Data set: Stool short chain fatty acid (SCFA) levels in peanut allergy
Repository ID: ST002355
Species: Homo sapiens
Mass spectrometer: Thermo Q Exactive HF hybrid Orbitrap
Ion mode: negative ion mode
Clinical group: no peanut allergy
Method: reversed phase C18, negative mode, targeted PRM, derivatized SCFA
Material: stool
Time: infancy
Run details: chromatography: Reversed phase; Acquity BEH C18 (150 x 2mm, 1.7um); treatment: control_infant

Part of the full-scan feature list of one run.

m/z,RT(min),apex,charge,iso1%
190.9760,4.04,1.5e4,-,-
179.0535,4.05,8.4e3,-,-
247.8846,4.05,8.0e3,-,-
443.8655,4.05,7.7e3,-,-
269.8450,4.06,1.6e4,-,-
256.8219,4.06,9.6e3,-,-
258.8566,4.06,1.4e4,-,-
396.8912,4.06,1.3e4,-,-
170.9433,4.07,3.2e4,-,-
171.9461,4.07,2.1e4,-,-
406.8468,4.07,1.2e4,-,-
211.9140,4.07,8.7e3,-,-
185.0060,4.07,8.4e3,-,-
207.7828,4.07,6.8e3,-,-
338.8590,4.08,3.2e4,-,-
348.8592,4.08,3.0e4,-,-
200.8803,4.08,1.6e4,-,-
294.8306,4.08,1.5e4,-,-
366.8698,4.08,1.4e4,-,-
323.8726,4.08,1.2e4,-,-
280.8249,4.08,1.2e4,-,-
242.8744,4.08,1.1e4,-,-
363.8758,4.08,1.1e4,-,-
176.9513,4.08,7.9e3,-,-
388.8004,4.08,1.8e4,-,-
358.8413,4.08,1.6e4,-,-
195.9270,4.08,1.2e4,-,-
233.9357,4.08,1.1e4,-,-
325.8440,4.08,1.1e4,-,-
172.8312,4.08,1.0e4,-,-
222.9027,4.08,8.8e3,-,-
209.9208,4.09,3.2e4,-,-
235.9895,4.09,2.8e4,-,-
166.8937,4.09,2.3e4,-,-
353.8556,4.09,1.2e4,-,-
258.8189,4.09,9.6e3,-,-
236.8573,4.09,8.3e3,-,-
254.8800,4.09,7.9e3,-,-
261.8618,4.09,7.8e3,-,-
250.8874,4.09,3.3e4,-,-
199.0065,4.09,2.5e4,-,-
330.8993,4.09,2.1e4,-,-
193.9261,4.09,1.6e4,-,-
340.8595,4.09,1.6e4,-,-
204.9364,4.09,1.5e4,-,-
266.8547,4.09,1.4e4,-,-
416.8468,4.09,1.4e4,-,-
281.9141,4.09,1.4e4,-,-
314.8741,4.09,1.4e4,-,-
231.8710,4.09,1.1e4,-,-
154.8678,4.09,1.1e4,-,-
332.9322,4.09,8.8e3,-,-
385.8336,4.09,8.7e3,-,-
266.9477,4.09,7.7e3,-,-
217.8536,4.10,2.1e4,-,-
172.9571,4.10,2.0e4,-,-
186.8920,4.10,1.4e4,-,-
198.8942,4.10,1.2e4,-,-
264.9093,4.10,1.2e4,-,-
220.9497,4.10,1.1e4,-,-
218.9630,4.10,3.0e4,-,-
184.8966,4.10,2.2e4,-,-
201.9056,4.10,2.0e4,-,-
218.8685,4.10,1.2e4,-,-
262.8922,4.10,1.2e4,-,-
175.8865,4.10,1.2e4,-,-
162.9326,4.10,7.7e3,-,-
228.9633,4.10,7.4e3,-,-
169.9066,4.11,8.9e3,-,-
283.9293,4.11,8.8e3,-,-
377.8438,4.11,2.5e4,-,-
201.8015,4.11,2.4e4,-,-
161.9020,4.11,2.3e4,-,-
209.9184,4.11,1.8e4,-,-
342.8550,4.11,1.3e4,-,-
252.8835,4.11,1.3e4,-,-
234.9291,4.11,1.2e4,-,-
191.8671,4.11,1.2e4,-,-
300.9192,4.11,9.2e3,-,-
267.0097,4.11,8.4e3,-,-
220.8487,4.12,1.8e4,-,-
332.8468,4.12,1.5e4,-,-
358.8198,4.12,1.4e4,-,-
318.8749,4.12,1.1e4,-,-
172.8705,4.12,1.0e4,-,-
205.7869,4.12,8.0e3,-,-
176.8833,4.12,2.9e4,-,-
264.8592,4.12,2.9e4,-,-
150.9334,4.12,1.7e4,-,-
175.9296,4.12,1.4e4,-,-
323.9005,4.12,1.1e4,-,-
272.8989,4.12,1.0e4,-,-
199.8505,4.12,9.9e3,-,-
159.9810,4.12,9.0e3,-,-
248.9199,4.12,8.7e3,-,-
312.8334,4.12,8.5e3,-,-
164.8998,4.12,7.4e3,-,-
221.9465,4.12,6.6e3,-,-
190.9466,4.13,2.7e4,-,-
378.7786,4.13,2.2e4,-,-
